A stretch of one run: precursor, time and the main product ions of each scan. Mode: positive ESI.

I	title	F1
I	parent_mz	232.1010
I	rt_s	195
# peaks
77.0389 Th, 27
81.0694 Th, 32
96.0815 Th, 31
104.0549 Th, 63
107.0495 Th, 100
115.0544 Th, 26
132.0814 Th, 54
138.1325 Th, 36
150.0938 Th, 29
151.0858 Th, 26
159.0810 Th, 40
175.0085 Th, 25
186.1268 Th, 68
215.1244 Th, 36
$$$$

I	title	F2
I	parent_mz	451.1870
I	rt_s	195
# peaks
95.0941 Th, 48
108.0444 Th, 57
110.0679 Th, 45
204.9810 Th, 66
230.1747 Th, 44
240.9197 Th, 73
291.1039 Th, 48
301.1198 Th, 52
347.1826 Th, 49
371.1544 Th, 61
407.2611 Th, 100
408.2695 Th, 71
416.2068 Th, 53
434.2192 Th, 68
$$$$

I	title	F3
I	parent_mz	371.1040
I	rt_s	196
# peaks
100.0807 Th, 12
100.1140 Th, 14
112.1133 Th, 15
128.0722 Th, 17
149.0294 Th, 16
189.1430 Th, 10
192.1458 Th, 9
199.0902 Th, 11
201.0584 Th, 11
210.1474 Th, 50
210.1600 Th, 10
215.0548 Th, 100
216.0544 Th, 10
371.1036 Th, 34
$$$$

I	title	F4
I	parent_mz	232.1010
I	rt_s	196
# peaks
79.0534 Th, 29
79.0592 Th, 38
98.0971 Th, 33
107.0488 Th, 27
107.0734 Th, 31
131.0002 Th, 28
133.0790 Th, 35
135.0473 Th, 41
135.0541 Th, 27
150.0918 Th, 54
151.0852 Th, 100
175.0033 Th, 81
186.1351 Th, 39
202.0835 Th, 38
$$$$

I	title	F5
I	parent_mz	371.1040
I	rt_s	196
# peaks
112.1137 Th, 28
138.0595 Th, 18
189.1398 Th, 24
189.1517 Th, 25
196.1387 Th, 19
204.0528 Th, 18
209.1662 Th, 21
210.1467 Th, 100
215.0517 Th, 82
244.2018 Th, 23
254.1037 Th, 16
255.0878 Th, 32
267.0915 Th, 21
371.0993 Th, 52
$$$$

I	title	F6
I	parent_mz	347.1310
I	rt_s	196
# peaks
81.0734 Th, 15
108.0796 Th, 14
149.0234 Th, 42
149.9734 Th, 31
149.9830 Th, 15
165.9731 Th, 25
175.9546 Th, 23
193.9687 Th, 100
248.1011 Th, 15
265.9460 Th, 40
265.9637 Th, 11
266.0915 Th, 12
266.1066 Th, 12
289.1217 Th, 14
$$$$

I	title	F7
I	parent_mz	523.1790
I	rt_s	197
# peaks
294.1404 Th, 43
325.0317 Th, 42
366.1813 Th, 45
376.1460 Th, 64
377.1397 Th, 68
394.1628 Th, 49
421.1835 Th, 50
422.2858 Th, 42
443.1880 Th, 100
444.1987 Th, 52
465.1747 Th, 67
505.0902 Th, 52
505.1980 Th, 49
506.1752 Th, 64
$$$$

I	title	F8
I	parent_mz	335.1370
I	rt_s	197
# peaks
131.0252 Th, 100
149.0236 Th, 43
150.0972 Th, 43
206.1596 Th, 52
206.9800 Th, 45
233.0650 Th, 46
235.0700 Th, 44
235.1412 Th, 83
236.0869 Th, 53
238.1491 Th, 48
243.1260 Th, 56
253.1101 Th, 61
254.1076 Th, 66
290.1128 Th, 55
$$$$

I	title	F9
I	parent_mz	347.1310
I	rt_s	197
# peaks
104.0266 Th, 15
108.0806 Th, 34
121.0298 Th, 13
149.0242 Th, 68
149.9735 Th, 28
149.9825 Th, 31
165.9710 Th, 50
175.9526 Th, 28
175.9606 Th, 14
193.9669 Th, 100
265.9532 Th, 71
266.0994 Th, 17
330.1370 Th, 11
347.1306 Th, 47
$$$$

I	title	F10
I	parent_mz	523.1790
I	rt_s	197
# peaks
85.0678 Th, 8
127.0511 Th, 8
139.0411 Th, 8
146.1182 Th, 11
181.0864 Th, 9
210.0823 Th, 8
211.1037 Th, 8
314.1709 Th, 12
325.0381 Th, 9
331.1017 Th, 7
376.1533 Th, 11
443.1801 Th, 12
506.2780 Th, 12
523.1826 Th, 100
$$$$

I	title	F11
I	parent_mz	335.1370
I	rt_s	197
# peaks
112.0552 Th, 51
127.0764 Th, 44
146.0621 Th, 46
164.1374 Th, 61
175.0657 Th, 41
178.0457 Th, 39
179.1020 Th, 40
193.0657 Th, 51
193.0881 Th, 36
217.0825 Th, 37
253.0817 Th, 41
254.1005 Th, 100
317.1383 Th, 41
318.1791 Th, 43
$$$$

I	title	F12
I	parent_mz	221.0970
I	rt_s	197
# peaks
107.0704 Th, 9
107.0774 Th, 7
108.0803 Th, 11
121.0397 Th, 100
121.0929 Th, 12
136.0775 Th, 4
139.0502 Th, 49
140.0578 Th, 5
175.0974 Th, 6
176.1080 Th, 11
204.1335 Th, 7
204.1419 Th, 6
$$$$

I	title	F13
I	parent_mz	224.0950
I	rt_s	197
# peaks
77.0412 Th, 16
79.0530 Th, 15
91.0550 Th, 21
97.0563 Th, 16
108.0838 Th, 16
111.0517 Th, 20
121.0687 Th, 16
124.0396 Th, 100
130.0360 Th, 33
141.0716 Th, 16
142.0685 Th, 27
151.0628 Th, 23
189.0251 Th, 16
206.1204 Th, 17
$$$$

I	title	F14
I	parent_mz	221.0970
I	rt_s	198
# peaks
106.0641 Th, 5
107.0741 Th, 18
108.0812 Th, 35
121.0400 Th, 100
121.0768 Th, 5
121.0919 Th, 14
139.0509 Th, 56
140.0553 Th, 6
161.1191 Th, 5
162.1310 Th, 5
175.0949 Th, 5
175.1018 Th, 8
176.1066 Th, 8
204.1393 Th, 4
$$$$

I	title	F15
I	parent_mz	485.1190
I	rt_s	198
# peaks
195.2477 Th, 50
222.1106 Th, 35
223.1463 Th, 50
225.0753 Th, 82
278.9882 Th, 100
352.9993 Th, 63
370.1530 Th, 36
379.1464 Th, 67
403.9666 Th, 39
405.2059 Th, 41
422.1357 Th, 57
424.1635 Th, 39
424.2188 Th, 39
468.2146 Th, 36
$$$$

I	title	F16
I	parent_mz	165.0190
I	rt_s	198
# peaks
77.0384 Th, 8
83.0588 Th, 14
92.0511 Th, 10
93.0601 Th, 8
96.0014 Th, 14
106.0645 Th, 9
107.0756 Th, 14
118.0536 Th, 7
120.0821 Th, 14
123.0137 Th, 32
124.0240 Th, 23
150.0255 Th, 100
151.0291 Th, 7
162.0587 Th, 6
$$$$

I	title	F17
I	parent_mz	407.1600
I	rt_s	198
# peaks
74.0600 Th, 38
113.0664 Th, 66
174.0545 Th, 56
217.1137 Th, 38
246.0492 Th, 42
268.1265 Th, 45
303.1401 Th, 46
349.1923 Th, 58
350.1923 Th, 39
363.2207 Th, 37
385.6617 Th, 38
389.1709 Th, 37
391.1471 Th, 37
407.1543 Th, 100
$$$$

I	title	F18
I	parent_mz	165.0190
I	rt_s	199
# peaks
83.0605 Th, 8
91.0515 Th, 6
92.0482 Th, 5
105.0717 Th, 6
106.0562 Th, 7
107.0507 Th, 9
107.0730 Th, 8
107.0781 Th, 8
109.0135 Th, 11
118.0535 Th, 13
123.0141 Th, 27
124.0248 Th, 15
132.0540 Th, 5
150.0247 Th, 100
$$$$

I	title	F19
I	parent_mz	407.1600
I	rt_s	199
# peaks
128.0654 Th, 27
137.0660 Th, 38
153.1033 Th, 27
164.1334 Th, 28
191.0408 Th, 39
307.1813 Th, 38
308.0829 Th, 30
311.1584 Th, 34
315.1506 Th, 39
338.9690 Th, 31
349.1852 Th, 100
350.1783 Th, 31
389.1826 Th, 31
389.2113 Th, 82
$$$$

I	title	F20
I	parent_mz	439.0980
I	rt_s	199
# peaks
317.0866 Th, 5
357.0190 Th, 100
358.0268 Th, 12
$$$$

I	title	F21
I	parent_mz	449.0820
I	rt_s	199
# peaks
369.1505 Th, 100
370.1524 Th, 11
$$$$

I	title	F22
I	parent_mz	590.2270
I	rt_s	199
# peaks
85.0307 Th, 4
100.1112 Th, 10
165.0170 Th, 10
183.0290 Th, 100
184.0303 Th, 5
311.0737 Th, 6
345.0824 Th, 5
460.9881 Th, 5
555.2656 Th, 5
572.2629 Th, 4
590.2321 Th, 10
$$$$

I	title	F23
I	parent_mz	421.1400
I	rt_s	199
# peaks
131.0785 Th, 100
190.0104 Th, 53
215.1133 Th, 30
221.0916 Th, 42
299.1269 Th, 31
305.1564 Th, 58
312.1502 Th, 49
338.1316 Th, 44
339.0930 Th, 42
340.1474 Th, 54
365.1047 Th, 53
375.1638 Th, 30
404.1619 Th, 49
404.2177 Th, 42
$$$$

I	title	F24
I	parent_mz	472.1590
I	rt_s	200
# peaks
100.1175 Th, 91
165.0191 Th, 94
211.0240 Th, 100
211.0330 Th, 26
212.0238 Th, 63
223.1037 Th, 28
271.0867 Th, 39
327.1361 Th, 27
350.1145 Th, 27
390.1279 Th, 34
412.2632 Th, 43
454.1577 Th, 32
454.2063 Th, 35
455.2540 Th, 27
$$$$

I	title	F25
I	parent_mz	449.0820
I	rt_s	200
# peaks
369.1492 Th, 100
370.1496 Th, 13
370.1678 Th, 7
$$$$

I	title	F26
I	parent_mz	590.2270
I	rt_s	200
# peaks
100.1116 Th, 35
165.0172 Th, 23
165.0314 Th, 5
166.0322 Th, 5
183.0310 Th, 100
$$$$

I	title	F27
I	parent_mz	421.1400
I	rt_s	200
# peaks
127.0872 Th, 58
192.1680 Th, 68
260.1677 Th, 56
279.1408 Th, 61
291.0891 Th, 63
305.1545 Th, 85
305.1683 Th, 100
325.0690 Th, 81
349.1817 Th, 86
355.1134 Th, 66
363.1613 Th, 82
375.0924 Th, 67
375.1685 Th, 59
404.1351 Th, 60
$$$$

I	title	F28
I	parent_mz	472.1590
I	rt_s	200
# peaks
50.9121 Th, 13
100.1141 Th, 47
165.0192 Th, 98
211.0215 Th, 100
212.0298 Th, 17
215.0579 Th, 13
231.0438 Th, 14
312.1496 Th, 20
380.2184 Th, 11
411.2085 Th, 17
427.2319 Th, 18
436.2106 Th, 14
454.2515 Th, 16
472.1613 Th, 34
$$$$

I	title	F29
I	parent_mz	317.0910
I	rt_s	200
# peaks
127.0713 Th, 27
149.0178 Th, 18
149.0277 Th, 31
189.0033 Th, 100
217.1031 Th, 18
218.0738 Th, 24
218.0833 Th, 22
231.0877 Th, 31
236.0856 Th, 27
236.0957 Th, 83
236.1274 Th, 23
236.1397 Th, 35
253.1205 Th, 29
299.1139 Th, 19
$$$$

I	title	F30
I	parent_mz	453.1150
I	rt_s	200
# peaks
204.9815 Th, 100
205.9974 Th, 9
293.0741 Th, 14
331.1041 Th, 9
348.2440 Th, 10
353.0014 Th, 22
389.1713 Th, 10
391.1299 Th, 22
391.1482 Th, 16
392.1422 Th, 12
408.9682 Th, 13
436.1223 Th, 11
436.1421 Th, 13
453.1130 Th, 17
$$$$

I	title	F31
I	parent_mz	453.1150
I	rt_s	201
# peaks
99.1085 Th, 36
141.0018 Th, 37
204.9772 Th, 98
204.9933 Th, 37
205.9918 Th, 70
209.1759 Th, 39
244.1729 Th, 69
278.9935 Th, 69
315.2217 Th, 46
352.9980 Th, 53
364.1502 Th, 55
391.1270 Th, 100
435.1106 Th, 40
436.1747 Th, 44
$$$$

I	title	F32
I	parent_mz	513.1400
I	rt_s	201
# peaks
164.1447 Th, 45
177.0566 Th, 37
213.0806 Th, 65
242.1411 Th, 35
244.1589 Th, 44
262.1328 Th, 100
317.0803 Th, 35
317.0961 Th, 67
349.0689 Th, 38
360.1139 Th, 31
399.0419 Th, 41
427.9967 Th, 73
438.1771 Th, 34
495.2296 Th, 69
$$$$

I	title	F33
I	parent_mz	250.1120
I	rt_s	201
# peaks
77.0395 Th, 19
79.0538 Th, 18
98.0955 Th, 20
106.0662 Th, 20
107.0488 Th, 66
123.0721 Th, 20
135.0427 Th, 100
135.0518 Th, 35
151.0900 Th, 23
168.0620 Th, 33
168.1056 Th, 27
186.1286 Th, 36
204.1375 Th, 58
204.1479 Th, 22
$$$$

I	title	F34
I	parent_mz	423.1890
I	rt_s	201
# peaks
184.0425 Th, 58
184.9784 Th, 100
204.1374 Th, 63
205.0824 Th, 79
244.1588 Th, 83
251.0724 Th, 60
265.0094 Th, 75
280.2027 Th, 80
293.0665 Th, 78
308.0063 Th, 60
360.1646 Th, 60
365.0476 Th, 73
405.1838 Th, 79
406.2220 Th, 67
$$$$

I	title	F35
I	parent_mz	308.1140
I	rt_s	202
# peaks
119.0500 Th, 18
120.0849 Th, 21
132.0448 Th, 20
139.0237 Th, 25
147.0470 Th, 26
150.0177 Th, 24
150.0936 Th, 31
168.0258 Th, 100
168.0347 Th, 99
169.0250 Th, 19
171.9725 Th, 19
208.1431 Th, 21
209.0903 Th, 19
209.1312 Th, 27
$$$$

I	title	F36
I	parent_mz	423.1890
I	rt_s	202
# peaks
109.0546 Th, 100
133.0673 Th, 55
180.1022 Th, 35
215.0373 Th, 44
249.0354 Th, 64
249.0475 Th, 45
265.9743 Th, 42
274.2012 Th, 38
282.1542 Th, 47
293.0676 Th, 41
338.9534 Th, 47
343.1452 Th, 64
365.0418 Th, 43
377.1326 Th, 70
$$$$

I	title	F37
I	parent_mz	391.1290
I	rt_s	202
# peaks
132.0743 Th, 48
175.0652 Th, 56
185.0875 Th, 67
217.1159 Th, 75
223.0319 Th, 48
230.0215 Th, 41
244.1198 Th, 41
244.1306 Th, 73
254.0692 Th, 44
262.1461 Th, 65
287.1060 Th, 100
287.1164 Th, 75
331.1452 Th, 44
345.1421 Th, 81
$$$$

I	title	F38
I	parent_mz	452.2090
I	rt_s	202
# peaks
144.0984 Th, 36
167.1168 Th, 34
193.0888 Th, 31
226.0638 Th, 36
226.0848 Th, 36
251.0779 Th, 36
266.1763 Th, 31
272.1494 Th, 100
275.1396 Th, 28
319.1415 Th, 73
347.0347 Th, 55
431.6667 Th, 65
434.1832 Th, 43
435.2070 Th, 40
$$$$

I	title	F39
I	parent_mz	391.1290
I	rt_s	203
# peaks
112.1161 Th, 18
114.9868 Th, 14
131.0858 Th, 19
137.0795 Th, 22
167.0890 Th, 15
179.1117 Th, 29
194.0394 Th, 17
217.0985 Th, 23
217.1057 Th, 42
236.1552 Th, 17
256.1618 Th, 19
261.1365 Th, 23
287.1132 Th, 100
332.2279 Th, 17
$$$$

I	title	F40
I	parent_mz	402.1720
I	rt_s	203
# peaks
130.0684 Th, 45
131.0926 Th, 47
152.1111 Th, 74
177.0632 Th, 53
181.0549 Th, 49
203.1712 Th, 100
223.1406 Th, 44
243.1231 Th, 97
260.1173 Th, 51
262.0869 Th, 59
285.0497 Th, 63
303.1808 Th, 48
320.1120 Th, 69
366.0942 Th, 48
$$$$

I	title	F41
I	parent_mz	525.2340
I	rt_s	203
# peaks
232.2061 Th, 17
244.1296 Th, 100
261.1421 Th, 20
271.0496 Th, 17
351.1779 Th, 20
361.1498 Th, 22
387.0760 Th, 17
391.1724 Th, 20
393.9935 Th, 18
396.1155 Th, 15
421.2332 Th, 15
423.2485 Th, 17
462.1046 Th, 16
507.2181 Th, 22
$$$$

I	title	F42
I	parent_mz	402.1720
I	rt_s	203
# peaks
112.1172 Th, 38
189.0639 Th, 100
211.0056 Th, 45
212.1246 Th, 61
215.1365 Th, 44
216.1101 Th, 35
263.0310 Th, 90
266.0260 Th, 61
273.0995 Th, 52
320.1432 Th, 38
328.2176 Th, 38
366.2747 Th, 55
367.1374 Th, 40
384.1962 Th, 48
$$$$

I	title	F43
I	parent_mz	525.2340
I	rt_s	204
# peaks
116.1061 Th, 8
147.0763 Th, 14
147.0837 Th, 12
175.9890 Th, 9
244.1296 Th, 100
245.0910 Th, 8
249.0355 Th, 11
252.1605 Th, 8
253.1511 Th, 8
254.0303 Th, 8
277.1387 Th, 10
291.9676 Th, 8
351.2057 Th, 12
393.9940 Th, 9
$$$$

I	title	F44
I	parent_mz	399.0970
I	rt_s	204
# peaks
112.1131 Th, 86
149.0966 Th, 55
159.0843 Th, 46
171.1556 Th, 48
193.1360 Th, 47
215.1017 Th, 44
277.1160 Th, 43
303.1773 Th, 67
304.1697 Th, 45
341.0761 Th, 59
341.1094 Th, 73
341.1254 Th, 100
341.1499 Th, 69
342.1594 Th, 50
$$$$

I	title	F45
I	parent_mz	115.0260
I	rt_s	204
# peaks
62.0123 Th, 20
63.0225 Th, 16
65.0343 Th, 18
75.0117 Th, 17
78.0334 Th, 19
80.0484 Th, 14
89.0360 Th, 100
89.0427 Th, 50
$$$$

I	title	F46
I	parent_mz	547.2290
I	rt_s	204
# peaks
213.0072 Th, 38
255.0898 Th, 46
291.0714 Th, 36
298.0720 Th, 41
318.1262 Th, 52
348.1078 Th, 41
375.0977 Th, 83
391.1418 Th, 36
413.1693 Th, 43
438.5142 Th, 41
502.2395 Th, 39
512.3637 Th, 38
529.2519 Th, 51
530.2303 Th, 100
$$$$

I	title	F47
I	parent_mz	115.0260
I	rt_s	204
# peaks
61.0051 Th, 20
63.0204 Th, 33
63.0279 Th, 33
65.0439 Th, 27
89.0381 Th, 100
89.0473 Th, 45
$$$$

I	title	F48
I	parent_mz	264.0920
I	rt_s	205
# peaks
81.0719 Th, 10
98.0978 Th, 22
99.0681 Th, 4
116.1040 Th, 13
123.0551 Th, 6
139.0822 Th, 6
149.0237 Th, 100
149.0343 Th, 18
150.0322 Th, 6
158.1010 Th, 4
163.0769 Th, 6
$$$$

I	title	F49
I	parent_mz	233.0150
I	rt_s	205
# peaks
91.0597 Th, 5
103.0183 Th, 91
104.0215 Th, 5
107.0650 Th, 5
117.0704 Th, 5
118.0655 Th, 9
135.0444 Th, 8
136.1141 Th, 5
146.0978 Th, 7
147.0698 Th, 5
149.0314 Th, 11
152.0722 Th, 23
175.0044 Th, 100
187.1171 Th, 6
$$$$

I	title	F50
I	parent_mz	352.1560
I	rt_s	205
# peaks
112.1098 Th, 53
127.0721 Th, 77
137.0605 Th, 53
152.1148 Th, 72
165.0729 Th, 51
179.0945 Th, 47
232.0926 Th, 59
236.1672 Th, 48
237.0723 Th, 50
237.2076 Th, 63
241.9670 Th, 55
269.9863 Th, 53
270.1040 Th, 100
334.2122 Th, 63
$$$$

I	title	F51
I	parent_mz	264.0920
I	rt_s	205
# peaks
79.0550 Th, 12
79.0614 Th, 11
81.0697 Th, 28
81.0787 Th, 9
98.0954 Th, 8
98.1029 Th, 9
108.0863 Th, 6
121.0245 Th, 10
149.0246 Th, 100
150.0878 Th, 6
163.0780 Th, 10
175.0588 Th, 7
182.0836 Th, 8
182.1167 Th, 6
$$$$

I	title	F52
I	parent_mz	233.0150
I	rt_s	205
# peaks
97.0722 Th, 14
103.0168 Th, 100
130.0656 Th, 11
133.0903 Th, 13
135.0428 Th, 16
135.0545 Th, 11
146.0972 Th, 20
148.9184 Th, 12
152.0687 Th, 72
152.0813 Th, 11
152.1146 Th, 23
175.0023 Th, 80
190.1302 Th, 10
215.1158 Th, 11
$$$$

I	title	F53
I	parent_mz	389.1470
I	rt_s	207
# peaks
79.0530 Th, 35
135.0910 Th, 59
157.0509 Th, 59
164.1077 Th, 37
214.0914 Th, 36
215.0890 Th, 39
234.1203 Th, 39
235.0581 Th, 39
290.1202 Th, 47
308.1147 Th, 72
328.1729 Th, 36
348.1241 Th, 38
372.2385 Th, 41
389.1486 Th, 100
$$$$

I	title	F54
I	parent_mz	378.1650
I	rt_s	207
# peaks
68.0564 Th, 62
100.0762 Th, 57
152.1091 Th, 78
172.0780 Th, 66
189.1019 Th, 49
262.1529 Th, 50
270.9787 Th, 50
278.0996 Th, 70
296.1144 Th, 83
296.1253 Th, 67
314.2319 Th, 63
343.2371 Th, 55
351.1576 Th, 100
378.1705 Th, 65
$$$$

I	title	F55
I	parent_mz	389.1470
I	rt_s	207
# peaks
136.0919 Th, 53
157.0464 Th, 65
157.0581 Th, 70
162.0908 Th, 63
165.0870 Th, 49
174.1476 Th, 45
230.9598 Th, 49
241.0372 Th, 53
244.1434 Th, 46
261.1078 Th, 66
308.1036 Th, 67
330.2070 Th, 68
372.1298 Th, 100
389.1465 Th, 57
$$$$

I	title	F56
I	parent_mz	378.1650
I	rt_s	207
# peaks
112.1209 Th, 45
115.0824 Th, 72
134.1265 Th, 46
149.0252 Th, 46
176.0415 Th, 41
203.0499 Th, 63
231.1532 Th, 100
241.0914 Th, 52
260.1774 Th, 37
268.0533 Th, 50
278.0996 Th, 64
280.1221 Th, 62
304.1715 Th, 50
360.2061 Th, 67
$$$$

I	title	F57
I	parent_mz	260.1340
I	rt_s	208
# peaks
95.0077 Th, 21
115.0542 Th, 14
118.0664 Th, 14
136.0991 Th, 19
142.0915 Th, 38
146.0740 Th, 16
160.0763 Th, 19
161.0775 Th, 24
169.0418 Th, 12
178.0524 Th, 14
178.0871 Th, 100
179.0900 Th, 50
186.0957 Th, 14
220.0896 Th, 20
$$$$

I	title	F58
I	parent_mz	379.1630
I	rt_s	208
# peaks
91.0628 Th, 100
124.0380 Th, 55
139.0766 Th, 49
178.0926 Th, 38
223.0771 Th, 73
224.1144 Th, 68
230.1261 Th, 39
239.1912 Th, 51
248.1364 Th, 61
249.0838 Th, 46
280.1198 Th, 60
285.1370 Th, 40
295.1735 Th, 74
361.1406 Th, 50
$$$$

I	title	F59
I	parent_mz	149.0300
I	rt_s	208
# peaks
77.0322 Th, 19
77.0387 Th, 55
79.0551 Th, 6
86.0209 Th, 6
89.9446 Th, 6
103.0532 Th, 100
103.0610 Th, 53
105.0342 Th, 5
107.0901 Th, 6
115.0554 Th, 6
120.0585 Th, 8
131.0475 Th, 10
133.0652 Th, 7
133.0806 Th, 6
$$$$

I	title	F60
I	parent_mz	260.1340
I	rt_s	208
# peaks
83.0883 Th, 10
123.1001 Th, 9
132.0866 Th, 10
142.0836 Th, 10
146.0598 Th, 11
172.1022 Th, 11
178.0469 Th, 13
178.0854 Th, 100
179.0848 Th, 27
179.0948 Th, 11
214.0542 Th, 9
242.1247 Th, 13
242.1806 Th, 19
243.1695 Th, 8
$$$$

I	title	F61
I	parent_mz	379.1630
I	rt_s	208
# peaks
120.0854 Th, 77
125.1055 Th, 60
127.0744 Th, 100
154.0613 Th, 97
154.1297 Th, 79
161.0691 Th, 67
175.1156 Th, 67
217.1039 Th, 92
225.0815 Th, 77
261.1366 Th, 78
262.1020 Th, 74
297.1095 Th, 58
298.1012 Th, 67
362.2122 Th, 63
$$$$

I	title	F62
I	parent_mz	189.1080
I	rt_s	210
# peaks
80.0467 Th, 13
80.0524 Th, 15
93.0561 Th, 6
103.0534 Th, 23
103.0603 Th, 8
107.0614 Th, 17
108.0806 Th, 100
113.0232 Th, 6
115.0566 Th, 17
118.0642 Th, 6
130.0663 Th, 14
131.0454 Th, 8
131.0820 Th, 7
144.0811 Th, 7
$$$$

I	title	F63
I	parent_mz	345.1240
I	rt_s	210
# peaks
67.0579 Th, 14
70.0697 Th, 11
133.0969 Th, 11
137.0607 Th, 11
159.0815 Th, 10
217.1033 Th, 10
222.1168 Th, 13
258.1537 Th, 12
264.1204 Th, 15
275.0748 Th, 10
287.1103 Th, 100
317.1599 Th, 20
317.6763 Th, 12
345.1192 Th, 10
$$$$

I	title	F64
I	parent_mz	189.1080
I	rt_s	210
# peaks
80.0517 Th, 35
83.0853 Th, 17
85.0290 Th, 14
103.0529 Th, 46
103.0598 Th, 35
107.0629 Th, 19
108.0785 Th, 100
108.0876 Th, 74
113.0220 Th, 14
113.0287 Th, 27
119.0902 Th, 9
131.0494 Th, 12
144.0556 Th, 9
173.1196 Th, 13
$$$$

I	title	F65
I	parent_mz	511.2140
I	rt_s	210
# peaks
112.1088 Th, 50
169.0461 Th, 35
175.1593 Th, 92
257.2572 Th, 100
261.1223 Th, 36
269.1581 Th, 39
305.0952 Th, 34
331.1089 Th, 53
355.1488 Th, 46
374.1047 Th, 52
392.1927 Th, 32
410.1903 Th, 46
453.0697 Th, 58
493.2398 Th, 55
$$$$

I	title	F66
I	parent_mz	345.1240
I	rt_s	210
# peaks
101.0601 Th, 41
109.1052 Th, 54
137.1014 Th, 69
138.0663 Th, 31
149.0249 Th, 36
189.1007 Th, 31
199.1026 Th, 34
207.0148 Th, 32
233.0596 Th, 28
247.1497 Th, 28
264.1267 Th, 66
275.1412 Th, 28
287.1082 Th, 100
287.1180 Th, 97
$$$$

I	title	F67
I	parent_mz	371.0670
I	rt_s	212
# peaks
114.0900 Th, 100
114.0999 Th, 20
136.0435 Th, 9
144.1025 Th, 11
192.0620 Th, 13
197.0450 Th, 23
210.1463 Th, 22
228.1565 Th, 45
230.0918 Th, 9
255.0812 Th, 36
259.0360 Th, 19
290.1215 Th, 11
313.1234 Th, 13
354.0462 Th, 11
$$$$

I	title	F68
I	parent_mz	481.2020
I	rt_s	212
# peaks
177.0595 Th, 52
185.0958 Th, 100
191.1155 Th, 56
231.0720 Th, 93
276.0844 Th, 51
283.1625 Th, 51
306.1602 Th, 66
338.2121 Th, 51
362.0442 Th, 87
391.1942 Th, 62
399.0865 Th, 57
435.0578 Th, 97
438.2101 Th, 54
464.2567 Th, 87
$$$$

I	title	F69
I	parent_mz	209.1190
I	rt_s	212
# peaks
82.0694 Th, 11
84.9589 Th, 14
85.0497 Th, 11
91.0559 Th, 8
103.0513 Th, 11
105.0700 Th, 8
109.0670 Th, 9
109.0777 Th, 14
127.0747 Th, 100
135.0800 Th, 8
165.0728 Th, 14
179.0907 Th, 9
192.0672 Th, 8
192.1030 Th, 9
$$$$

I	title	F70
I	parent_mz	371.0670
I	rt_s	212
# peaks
83.0689 Th, 19
100.1105 Th, 18
114.0859 Th, 36
114.0935 Th, 100
174.1482 Th, 23
197.0407 Th, 16
210.1500 Th, 21
216.1111 Th, 19
224.1301 Th, 16
228.1584 Th, 16
228.1726 Th, 18
253.1325 Th, 19
276.1553 Th, 16
313.0549 Th, 21
$$$$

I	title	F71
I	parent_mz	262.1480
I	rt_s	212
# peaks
77.0427 Th, 16
119.0788 Th, 14
120.0814 Th, 25
134.0963 Th, 39
135.0931 Th, 20
153.0751 Th, 15
162.0891 Th, 16
162.0971 Th, 17
163.0523 Th, 22
164.0664 Th, 21
173.0846 Th, 20
180.1036 Th, 100
181.0688 Th, 21
191.0141 Th, 19
$$$$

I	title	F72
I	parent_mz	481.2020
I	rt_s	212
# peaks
112.1151 Th, 47
184.1116 Th, 59
213.1289 Th, 54
215.0662 Th, 47
242.1434 Th, 47
328.1760 Th, 47
340.7404 Th, 57
372.9776 Th, 47
383.1572 Th, 79
396.2201 Th, 61
419.0969 Th, 47
423.2239 Th, 70
463.2618 Th, 54
481.1978 Th, 100
$$$$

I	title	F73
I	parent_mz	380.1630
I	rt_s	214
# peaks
124.0426 Th, 41
127.0805 Th, 79
145.1038 Th, 49
168.1393 Th, 37
181.0630 Th, 46
186.1571 Th, 40
219.1411 Th, 38
246.1101 Th, 53
261.1063 Th, 62
280.1588 Th, 39
280.1967 Th, 55
289.1283 Th, 66
299.0698 Th, 72
316.2072 Th, 100
$$$$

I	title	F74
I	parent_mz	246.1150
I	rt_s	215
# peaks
85.0295 Th, 34
113.0242 Th, 100
118.0626 Th, 6
164.0704 Th, 92
165.0730 Th, 5
187.1125 Th, 5
$$$$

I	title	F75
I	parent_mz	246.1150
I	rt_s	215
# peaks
85.0294 Th, 21
113.0242 Th, 100
118.0651 Th, 8
148.1133 Th, 4
164.0715 Th, 53
165.0760 Th, 8
$$$$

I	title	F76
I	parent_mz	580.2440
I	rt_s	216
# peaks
155.0820 Th, 6
254.0576 Th, 4
409.1748 Th, 100
410.1786 Th, 9
580.2501 Th, 8
$$$$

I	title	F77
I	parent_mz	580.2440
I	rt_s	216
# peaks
157.1730 Th, 4
332.1656 Th, 5
409.1776 Th, 100
410.1798 Th, 7
580.2490 Th, 11
$$$$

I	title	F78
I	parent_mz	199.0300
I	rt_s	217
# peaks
72.9862 Th, 15
95.0491 Th, 25
97.0291 Th, 17
110.0363 Th, 22
116.9770 Th, 25
117.9072 Th, 12
117.9328 Th, 17
125.0244 Th, 100
125.0574 Th, 15
138.0303 Th, 14
140.0472 Th, 92
144.0771 Th, 13
156.0801 Th, 12
183.1062 Th, 20
$$$$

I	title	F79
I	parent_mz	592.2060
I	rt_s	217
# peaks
73.0298 Th, 10
129.0638 Th, 19
273.1015 Th, 14
289.0990 Th, 48
291.1592 Th, 12
314.0422 Th, 10
363.8309 Th, 14
402.1142 Th, 20
421.1407 Th, 100
455.1187 Th, 16
504.7990 Th, 14
556.1688 Th, 13
574.2391 Th, 14
592.2004 Th, 10
$$$$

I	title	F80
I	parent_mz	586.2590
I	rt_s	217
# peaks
247.0962 Th, 11
251.1868 Th, 7
322.1676 Th, 26
357.0550 Th, 8
367.2621 Th, 7
369.1029 Th, 8
393.2097 Th, 100
394.2167 Th, 39
486.1923 Th, 6
512.2241 Th, 11
525.2229 Th, 7
541.2563 Th, 12
568.2446 Th, 10
569.2625 Th, 8
$$$$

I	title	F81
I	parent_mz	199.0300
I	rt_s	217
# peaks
97.0351 Th, 32
111.0398 Th, 18
111.0500 Th, 16
116.9765 Th, 50
125.0236 Th, 100
138.0427 Th, 20
140.0461 Th, 66
140.0536 Th, 38
141.1124 Th, 35
154.0670 Th, 19
156.0786 Th, 16
157.0890 Th, 18
184.0832 Th, 20
185.1373 Th, 16
$$$$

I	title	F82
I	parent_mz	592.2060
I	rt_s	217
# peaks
89.0579 Th, 48
95.0510 Th, 29
155.0356 Th, 54
165.1323 Th, 31
289.0982 Th, 100
303.1472 Th, 67
394.2262 Th, 31
403.1160 Th, 40
421.1185 Th, 86
421.1331 Th, 86
421.1452 Th, 71
422.1421 Th, 61
574.2125 Th, 41
574.2411 Th, 68
$$$$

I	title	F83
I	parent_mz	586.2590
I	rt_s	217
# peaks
136.0539 Th, 10
205.0873 Th, 11
205.0973 Th, 16
256.0827 Th, 11
313.0933 Th, 10
322.1675 Th, 19
323.1600 Th, 12
393.2059 Th, 100
394.2182 Th, 13
394.2326 Th, 10
445.9888 Th, 12
458.1155 Th, 9
569.1575 Th, 13
586.2561 Th, 12
$$$$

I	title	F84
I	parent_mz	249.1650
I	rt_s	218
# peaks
69.0451 Th, 54
79.0533 Th, 12
105.0695 Th, 49
121.0880 Th, 10
122.0608 Th, 12
133.0764 Th, 31
135.0870 Th, 12
151.1233 Th, 20
157.0649 Th, 11
158.0685 Th, 18
167.1161 Th, 100
167.1249 Th, 45
217.0981 Th, 19
221.1194 Th, 23
$$$$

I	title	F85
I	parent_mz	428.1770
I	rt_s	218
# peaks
104.1074 Th, 51
139.0369 Th, 15
171.1088 Th, 19
184.0710 Th, 100
244.9948 Th, 16
252.0448 Th, 13
259.1475 Th, 18
279.1287 Th, 14
337.1140 Th, 20
346.1005 Th, 15
392.1774 Th, 16
400.1386 Th, 18
410.2244 Th, 13
428.1718 Th, 18
$$$$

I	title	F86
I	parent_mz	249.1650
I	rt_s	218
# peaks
69.0443 Th, 50
69.0492 Th, 46
105.0705 Th, 43
123.1014 Th, 21
128.0598 Th, 21
134.0593 Th, 19
151.1225 Th, 57
167.0843 Th, 25
167.1076 Th, 23
167.1180 Th, 100
167.1254 Th, 29
168.1224 Th, 19
186.0945 Th, 42
204.1429 Th, 20
$$$$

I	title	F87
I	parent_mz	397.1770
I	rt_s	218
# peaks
70.0668 Th, 77
98.0965 Th, 74
112.1126 Th, 87
149.0237 Th, 83
152.1182 Th, 71
183.1485 Th, 90
189.1019 Th, 62
207.0657 Th, 79
224.9441 Th, 65
225.0035 Th, 80
229.1559 Th, 100
266.1216 Th, 65
280.1156 Th, 53
379.1491 Th, 57
$$$$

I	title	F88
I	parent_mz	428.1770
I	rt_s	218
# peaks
86.0952 Th, 6
104.1052 Th, 22
104.1109 Th, 24
127.0376 Th, 6
142.0191 Th, 6
167.0359 Th, 6
184.0676 Th, 28
184.0766 Th, 100
185.0749 Th, 12
267.1163 Th, 7
288.0780 Th, 8
320.1284 Th, 7
325.1194 Th, 7
410.1927 Th, 7
$$$$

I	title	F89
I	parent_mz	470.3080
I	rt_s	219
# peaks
100.1127 Th, 100
100.1195 Th, 30
114.0931 Th, 5
216.0671 Th, 19
358.2719 Th, 7
$$$$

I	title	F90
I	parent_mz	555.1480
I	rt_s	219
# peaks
116.1098 Th, 7
247.0575 Th, 9
249.0009 Th, 9
328.0035 Th, 9
331.1034 Th, 100
332.1230 Th, 8
385.0464 Th, 7
395.1071 Th, 10
403.2067 Th, 10
438.1129 Th, 10
469.1563 Th, 8
475.1766 Th, 7
496.3241 Th, 13
537.1846 Th, 7
$$$$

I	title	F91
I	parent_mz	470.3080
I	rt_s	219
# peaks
83.0863 Th, 17
100.1103 Th, 74
100.1172 Th, 100
133.0845 Th, 16
165.1075 Th, 14
203.0635 Th, 7
205.0891 Th, 7
216.0635 Th, 13
358.2730 Th, 36
411.2642 Th, 7
435.2394 Th, 8
453.3386 Th, 16
454.3263 Th, 13
454.3460 Th, 9
$$$$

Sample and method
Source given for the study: cover crops
Preparation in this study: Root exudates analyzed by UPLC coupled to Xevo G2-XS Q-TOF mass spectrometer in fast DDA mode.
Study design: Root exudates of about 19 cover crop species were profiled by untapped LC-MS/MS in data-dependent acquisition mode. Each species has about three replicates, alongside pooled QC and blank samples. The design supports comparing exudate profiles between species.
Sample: material: root exudate
Study: CoverCrop RootExudates LCMS/MS DDA
Repository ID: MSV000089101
